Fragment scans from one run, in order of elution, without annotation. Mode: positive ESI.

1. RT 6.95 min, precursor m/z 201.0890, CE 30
201.0889	100
116.3389	67
126.6022	56
88.0493	52
53.8998	50

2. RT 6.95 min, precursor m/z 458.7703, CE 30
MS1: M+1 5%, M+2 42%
122.9246	100
206.8861	54
290.8475	6

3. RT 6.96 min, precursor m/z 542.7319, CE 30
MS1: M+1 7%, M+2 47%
122.9246	100
206.8861	91
290.8474	34

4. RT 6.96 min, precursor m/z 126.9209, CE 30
110.0236	100
102.3613	80

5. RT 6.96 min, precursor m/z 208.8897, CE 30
124.9227	100
122.9246	52

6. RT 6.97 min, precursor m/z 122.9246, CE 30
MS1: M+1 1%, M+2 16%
56.0629	100
96.9425	95
104.4751	82

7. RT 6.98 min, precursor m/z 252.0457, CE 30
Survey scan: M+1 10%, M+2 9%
220.9428	100
66.0170	98
106.9113	87
55.0556	86

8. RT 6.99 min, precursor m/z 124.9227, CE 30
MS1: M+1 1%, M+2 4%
70.5931	100
98.7233	96
63.6168	93
68.8808	85

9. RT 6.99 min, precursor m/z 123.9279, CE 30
63.3377	100
80.0494	86
100.7445	86

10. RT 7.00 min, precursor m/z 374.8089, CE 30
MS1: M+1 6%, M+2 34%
122.9246	100
206.8862	34

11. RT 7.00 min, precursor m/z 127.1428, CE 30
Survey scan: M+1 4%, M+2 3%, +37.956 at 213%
127.1428	100
68.1296	18
66.1155	7

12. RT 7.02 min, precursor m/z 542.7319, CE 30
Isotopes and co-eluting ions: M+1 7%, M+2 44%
122.9246	100
206.8861	82
290.8474	29

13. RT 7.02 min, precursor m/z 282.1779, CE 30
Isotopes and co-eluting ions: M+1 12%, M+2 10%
165.0988	100
156.0422	98

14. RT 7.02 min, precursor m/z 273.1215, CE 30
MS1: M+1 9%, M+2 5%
156.0422	100

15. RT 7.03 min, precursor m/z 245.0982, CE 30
128.1463	100
119.0898	93
127.1432	71
118.0864	56
186.0241	45

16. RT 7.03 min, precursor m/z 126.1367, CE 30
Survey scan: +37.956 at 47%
126.1366	100
67.1234	20
65.1094	6
68.1297	3
66.1155	2

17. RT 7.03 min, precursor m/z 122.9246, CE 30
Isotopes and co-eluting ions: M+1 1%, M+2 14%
76.6089	100
75.6256	98
73.0719	94

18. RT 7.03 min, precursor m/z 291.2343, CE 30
165.0988	100
122.9246	97
206.8860	8

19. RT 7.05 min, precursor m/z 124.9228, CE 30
82.0653	100
107.0604	15
84.0443	11
85.9702	11

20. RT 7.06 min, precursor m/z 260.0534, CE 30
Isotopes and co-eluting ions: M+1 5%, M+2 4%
260.0528	100
60.1439	7
51.6211	7
107.7352	7
225.3311	7
65.6228	6
155.6363	6

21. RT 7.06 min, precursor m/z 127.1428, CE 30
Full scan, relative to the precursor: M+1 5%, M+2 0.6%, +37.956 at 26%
127.1428	100
68.1296	18
66.1155	7

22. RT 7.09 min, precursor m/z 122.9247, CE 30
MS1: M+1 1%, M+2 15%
80.0495	100
96.0447	71
118.8699	46

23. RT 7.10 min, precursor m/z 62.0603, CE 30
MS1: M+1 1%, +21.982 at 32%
62.0603	100

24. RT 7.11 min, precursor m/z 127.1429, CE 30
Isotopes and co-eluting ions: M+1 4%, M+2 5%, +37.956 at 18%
127.1429	100
68.1296	20
66.1156	9

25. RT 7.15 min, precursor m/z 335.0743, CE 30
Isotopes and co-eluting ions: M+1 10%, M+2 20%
335.0738	100
127.0392	13
109.0282	8
69.0336	5
81.0338	5
118.0890	4
68.9800	4
88.0103	3

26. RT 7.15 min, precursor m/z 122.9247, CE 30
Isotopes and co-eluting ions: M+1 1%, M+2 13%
80.0494	100
51.3310	23
116.4351	22
60.2651	21
72.1071	20

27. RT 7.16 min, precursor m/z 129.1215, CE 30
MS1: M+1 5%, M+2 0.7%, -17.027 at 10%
112.0950	100
129.1215	34
100.0950	6
68.0497	3
61.0110	3

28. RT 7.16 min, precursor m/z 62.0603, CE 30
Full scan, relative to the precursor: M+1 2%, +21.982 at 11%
62.0603	100
58.9280	1

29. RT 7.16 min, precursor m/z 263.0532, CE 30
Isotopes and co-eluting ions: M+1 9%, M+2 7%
263.0531	100
161.1010	1

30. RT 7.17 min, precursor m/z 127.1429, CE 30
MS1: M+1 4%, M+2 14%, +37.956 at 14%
127.1429	100
127.0507	1
127.1647	1
127.0399	1

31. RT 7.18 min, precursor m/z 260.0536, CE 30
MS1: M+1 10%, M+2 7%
260.0533	100
217.2299	10
112.0760	9
113.0791	5
242.1227	5
70.0653	4
140.0703	4
217.2084	3
252.8111	3

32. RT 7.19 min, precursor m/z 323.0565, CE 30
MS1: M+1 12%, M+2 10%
323.0563	100
147.0473	9
161.0711	6
119.0525	3
259.0579	2
252.1780	1
288.2069	1
317.3313	1
164.1165	1
53.0102	1

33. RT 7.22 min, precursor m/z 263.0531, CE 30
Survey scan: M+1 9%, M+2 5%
263.0533	100
214.6146	20
214.6388	18
64.4524	6
102.0566	6
105.5055	6
50.9214	5
53.3809	5
82.7733	5

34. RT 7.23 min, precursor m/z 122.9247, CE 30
80.0494	100
96.0443	40
105.0372	30

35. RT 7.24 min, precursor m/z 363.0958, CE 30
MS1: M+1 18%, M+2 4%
363.0992	100
217.1521	6
54.0366	3
222.9776	2

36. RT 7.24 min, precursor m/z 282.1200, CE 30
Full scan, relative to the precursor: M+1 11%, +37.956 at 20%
150.0775	100
282.1199	13

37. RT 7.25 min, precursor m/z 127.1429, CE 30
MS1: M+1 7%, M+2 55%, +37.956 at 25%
127.1429	100
69.0337	15
109.0288	1

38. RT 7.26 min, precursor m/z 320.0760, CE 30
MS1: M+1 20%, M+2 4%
320.0761	100
81.0333	10
218.1053	10
73.5783	5
88.5490	5

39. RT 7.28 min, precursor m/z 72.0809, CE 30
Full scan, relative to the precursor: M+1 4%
72.0809	100
55.0546	1

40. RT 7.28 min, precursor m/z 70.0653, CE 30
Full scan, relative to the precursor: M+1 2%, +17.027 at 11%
70.0652	100
68.0497	2

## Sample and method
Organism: Arabidopsis thaliana
MS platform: Thermo Q Exactive HF hybrid Orbitrap
Material: plant tissue
Method: HILIC amide, positive mode
Dataset: Arabidopsis Nit1 knockout metabolomics
Repository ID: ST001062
